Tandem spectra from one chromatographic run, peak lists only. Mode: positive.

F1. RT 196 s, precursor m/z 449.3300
# BIG PEAKS, over 30%
69.0704 / 81.0702 / 86.0966 / 93.0700 / 95.0856 / 99.0806 / 105.0702 / 107.0856 / 109.1013 / 119.0854 / 121.1012 / 125.0962 / 133.1014 / 145.1012 / 147.1170 / 157.1013 / 159.1177 / 180.1020 / 251.1799 / 253.1946 / 269.1902 / 315.2320 / 395.2976 / 413.3077 / 414.3086 / 431.3166 / 432.3138 / 449.3286

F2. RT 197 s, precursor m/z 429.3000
# BIG PEAKS, over 30%
69.0703 / 81.0701 / 93.0700 / 95.0856 / 105.0701 / 107.0856 / 109.1013 / 119.0857 / 121.1016 / 133.1013 / 145.1014 / 147.1169 / 157.1016 / 159.1170 / 161.1325 / 197.1324 / 211.1484 / 251.1801 / 389.1890 / 411.2892 / 412.2928 / 429.2998
# MID-SIZE PEAKS, 5 to 30%
131.0856 / 171.1170 / 183.1171 / 193.1226 / 263.1635 / 393.2788

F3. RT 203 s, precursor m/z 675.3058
# BIG PEAKS, over 30%
180.1020 / 383.1275
# MID-SIZE PEAKS, 5 to 30%
181.1055 / 384.1305 / 470.2652
# SMALL PEAKS, up to 5%
122.0600 / 126.0915 / 179.0944 / 204.0328 / 305.1854 / 345.1809

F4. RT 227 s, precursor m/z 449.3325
# BIG PEAKS, over 30%
81.0702 / 93.0699 / 95.0857 / 101.0599 / 107.0857 / 109.1014 / 119.0858 / 121.0650 / 121.1012 / 133.1012 / 135.1168 / 145.1010 / 147.1168 / 153.0915 / 157.1014 / 159.1168 / 161.1329 / 165.1273 / 171.1169 / 173.1320 / 185.1331 / 187.1487 / 199.1481 / 269.1898 / 395.2567 / 395.3010 / 413.2663 / 413.3140

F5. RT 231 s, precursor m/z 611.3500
# BIG PEAKS, over 30%
150.0915 / 168.1021 / 293.1857
# MID-SIZE PEAKS, 5 to 30%
108.0809 / 126.0915 / 169.1057 / 180.1021 / 275.1753 / 294.1888
# SMALL PEAKS, up to 5%
151.0951 / 194.0814 / 233.1649 / 276.1790 / 319.1653

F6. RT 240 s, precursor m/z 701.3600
# BIG PEAKS, over 30%
355.1886 / 369.1681
# MID-SIZE PEAKS, 5 to 30%
180.1020 / 269.1898 / 315.1970 / 337.1770 / 351.1553 / 353.1736 / 356.1926 / 370.1713 / 371.1810
# SMALL PEAKS, up to 5%
86.0965 / 251.1798 / 287.2009 / 316.1983 / 331.1908 / 333.2040 / 338.1814 / 352.1599 / 354.1797 / 355.2484 / 357.2029 / 367.1517 / 589.4056 / 645.2125

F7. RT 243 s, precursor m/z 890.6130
# BIG PEAKS, over 30%
75.0266
# MID-SIZE PEAKS, 5 to 30%
92.0529 / 337.2522 / 428.2979 / 429.3027 / 446.3087 / 447.3122 / 464.3192 / 482.3297
# SMALL PEAKS, up to 5%
76.0298 / 95.0855 / 147.1166 / 159.1170 / 161.1325 / 173.1322 / 174.0951 / 199.1478 / 209.1332 / 213.1641 / 319.2432 / 355.2614 / 434.3276 / 465.3223 / 480.3169 / 481.3174 / 483.3327

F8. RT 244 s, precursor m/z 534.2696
# BIG PEAKS, over 30%
447.2418 / 465.2524
# MID-SIZE PEAKS, 5 to 30%
429.2303 / 448.2453 / 466.2563 / 483.2622 / 493.2471 / 511.2582
# SMALL PEAKS, up to 5%
93.0702 / 95.0856 / 107.0857 / 109.1015 / 126.0662 / 137.0598 / 147.1168 / 168.1023 / 411.2208 / 430.2356 / 488.2677 / 494.2499 / 512.2606 / 517.3489

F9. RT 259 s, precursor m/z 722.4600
# BIG PEAKS, over 30%
180.1020 / 430.2702
# MID-SIZE PEAKS, 5 to 30%
166.0864 / 168.1019 / 181.1056 / 287.1750 / 305.1854 / 431.2731
# SMALL PEAKS, up to 5%
126.0913 / 138.0916 / 162.0913 / 245.1648 / 288.1567 / 293.1850 / 306.1889

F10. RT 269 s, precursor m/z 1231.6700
# BIG PEAKS, over 30%
349.1437
# MID-SIZE PEAKS, 5 to 30%
224.0596 / 331.1323 / 350.1468 / 367.1542 / 385.1436 / 456.2167 / 510.2277 / 635.3124
# SMALL PEAKS, up to 5%
180.1020 / 242.0702 / 343.1338 / 361.1440 / 368.1573 / 372.1596

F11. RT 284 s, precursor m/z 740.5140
# BIG PEAKS, over 30%
309.2572 / 355.2635 / 373.2742 / 391.2847
# MID-SIZE PEAKS, 5 to 30%
145.1012 / 310.2610 / 319.2425 / 337.2524 / 356.2669 / 374.2777 / 392.2885
# SMALL PEAKS, up to 5%
95.0857 / 109.1014 / 147.1168 / 149.1329 / 159.1166 / 161.1327 / 180.1020 / 201.1640 / 213.1642 / 215.1797 / 245.1532 / 255.1742 / 259.1710 / 287.2001 / 327.2678 / 338.2554 / 351.2135

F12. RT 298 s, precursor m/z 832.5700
# BIG PEAKS, over 30%
299.2575 / 440.2775
# MID-SIZE PEAKS, 5 to 30%
62.0605 / 155.0104 / 268.2634 / 300.2609 / 379.2248 / 422.2668 / 441.2810
# SMALL PEAKS, up to 5%
57.0704 / 71.0858 / 95.0856 / 109.1016 / 216.0638 / 423.2704

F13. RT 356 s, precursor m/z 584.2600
# BIG PEAKS, over 30%
299.1386
# MID-SIZE PEAKS, 5 to 30%
286.1309 / 300.1420
# SMALL PEAKS, up to 5%
211.0864 / 227.1181 / 269.1041 / 271.1077 / 271.1440 / 287.1344 / 297.1231 / 584.2631

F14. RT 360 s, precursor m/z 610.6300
# BIG PEAKS, over 30%
281.2947 / 282.2778 / 299.3055 / 309.3267 / 310.3092 / 327.3364 / 565.5665
# MID-SIZE PEAKS, 5 to 30%
73.0470 / 91.0574 / 283.2825 / 299.0603 / 311.3108 / 355.0710
# SMALL PEAKS, up to 5%
65.9982 / 142.1423 / 149.0923 / 165.0516 / 285.0081 / 376.7034

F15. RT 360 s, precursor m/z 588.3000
# BIG PEAKS, over 30%
301.1540
# MID-SIZE PEAKS, 5 to 30%
288.1462 / 289.1504 / 302.1573
# SMALL PEAKS, up to 5%
251.0080 / 254.1011 / 273.1236 / 273.1602 / 356.9636 / 499.8781

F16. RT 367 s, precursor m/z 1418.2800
# BIG PEAKS, over 30%
281.2949 / 282.2784
# MID-SIZE PEAKS, 5 to 30%
283.2824 / 299.3050 / 537.5353 / 538.5378

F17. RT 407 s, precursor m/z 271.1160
# BIG PEAKS, over 30%
230.1405 / 271.1151
# MID-SIZE PEAKS, 5 to 30%
135.0031 / 148.0873 / 162.9977 / 231.1240
# SMALL PEAKS, up to 5%
55.9770 / 124.0873 / 137.1246 / 165.0059 / 189.1137 / 214.0961 / 230.0920

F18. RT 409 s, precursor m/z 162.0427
# BIG PEAKS, over 30%
121.0163 / 139.0269 / 162.0430
# MID-SIZE PEAKS, 5 to 30%
90.9768 / 122.0714
# SMALL PEAKS, up to 5%
73.0288 / 98.0005 / 116.0706 / 121.0759 / 122.0001 / 122.0842 / 135.0922 / 140.0314 / 140.0820

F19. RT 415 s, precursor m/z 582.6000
# BIG PEAKS, over 30%
282.2782
# MID-SIZE PEAKS, 5 to 30%
89.0602 / 281.2962 / 283.2829 / 299.3069 / 307.9478 / 462.3716 / 537.5367

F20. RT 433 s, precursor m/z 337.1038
# BIG PEAKS, over 30%
90.9767 / 158.9646 / 226.9515 / 337.1047
# MID-SIZE PEAKS, 5 to 30%
64.9778 / 132.9872 / 184.8889 / 214.0957 / 276.2112 / 296.1490

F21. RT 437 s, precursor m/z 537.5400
# BIG PEAKS, over 30%
281.2945 / 282.2780 / 299.3053
# MID-SIZE PEAKS, 5 to 30%
64.9780 / 167.0557 / 264.2687 / 283.2818 / 299.0616 / 300.0614 / 537.5341
# SMALL PEAKS, up to 5%
73.0470 / 90.9771 / 91.0574 / 149.0451 / 162.9968 / 211.2076 / 231.9121 / 257.9383 / 263.7238 / 300.3086 / 301.0595

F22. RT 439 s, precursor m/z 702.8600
# BIG PEAKS, over 30%
90.9768 / 158.9642 / 226.9517
# MID-SIZE PEAKS, 5 to 30%
73.0287 / 162.9975 / 362.9267
# SMALL PEAKS, up to 5%
224.2552 / 225.0473 / 271.7175 / 339.2959

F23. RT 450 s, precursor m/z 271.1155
# BIG PEAKS, over 30%
135.0030 / 230.1404 / 271.1154
# MID-SIZE PEAKS, 5 to 30%
64.9778 / 90.9766 / 124.0871 / 148.0869 / 162.9979 / 184.8891 / 231.1246
# SMALL PEAKS, up to 5%
52.9484 / 69.0454 / 133.9826 / 136.0060 / 149.0711 / 189.1133 / 203.0659 / 225.1107 / 230.0902

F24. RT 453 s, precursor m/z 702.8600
# BIG PEAKS, over 30%
90.9768 / 158.9645 / 226.9518
# MID-SIZE PEAKS, 5 to 30%
362.9259
# SMALL PEAKS, up to 5%
73.0288 / 182.2199 / 286.0746 / 294.9391 / 375.9626 / 430.9146

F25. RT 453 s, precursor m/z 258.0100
# BIG PEAKS, over 30%
87.9772 / 104.0084
# MID-SIZE PEAKS, 5 to 30%
80.9482 / 90.9769 / 105.0041 / 120.9873 / 147.0141 / 190.0200
# SMALL PEAKS, up to 5%
155.9648

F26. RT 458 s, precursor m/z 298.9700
# BIG PEAKS, over 30%
90.9768 / 162.9980
# MID-SIZE PEAKS, 5 to 30%
87.9771 / 184.8891 / 230.9858
# SMALL PEAKS, up to 5%
89.0597 / 104.0082 / 135.0032 / 164.0015 / 190.0195 / 283.1743

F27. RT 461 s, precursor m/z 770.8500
# BIG PEAKS, over 30%
90.9767 / 158.9642 / 226.9517
# MID-SIZE PEAKS, 5 to 30%
362.9266 / 430.9139
# SMALL PEAKS, up to 5%
227.9552 / 294.9383

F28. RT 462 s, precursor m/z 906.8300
# BIG PEAKS, over 30%
90.9767 / 158.9642 / 226.9517
# MID-SIZE PEAKS, 5 to 30%
362.9266 / 430.9148
# SMALL PEAKS, up to 5%
227.9548 / 294.9382

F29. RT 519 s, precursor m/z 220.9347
# BIG PEAKS, over 30%
90.9768
# MID-SIZE PEAKS, 5 to 30%
58.0657 / 111.0804 / 119.0496 / 178.1228 / 193.1586 / 196.9402
# SMALL PEAKS, up to 5%
57.0703 / 84.9598 / 109.1015 / 111.9683 / 119.0854 / 121.0648 / 135.0437 / 163.0386 / 175.1475 / 198.0010

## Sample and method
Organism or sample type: Rattus norvegicus
Mass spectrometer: Q Exactive
Preparation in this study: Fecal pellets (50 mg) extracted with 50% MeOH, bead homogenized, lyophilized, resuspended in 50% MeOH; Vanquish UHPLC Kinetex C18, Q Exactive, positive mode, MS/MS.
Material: feces
Dataset: ONR RatStudy
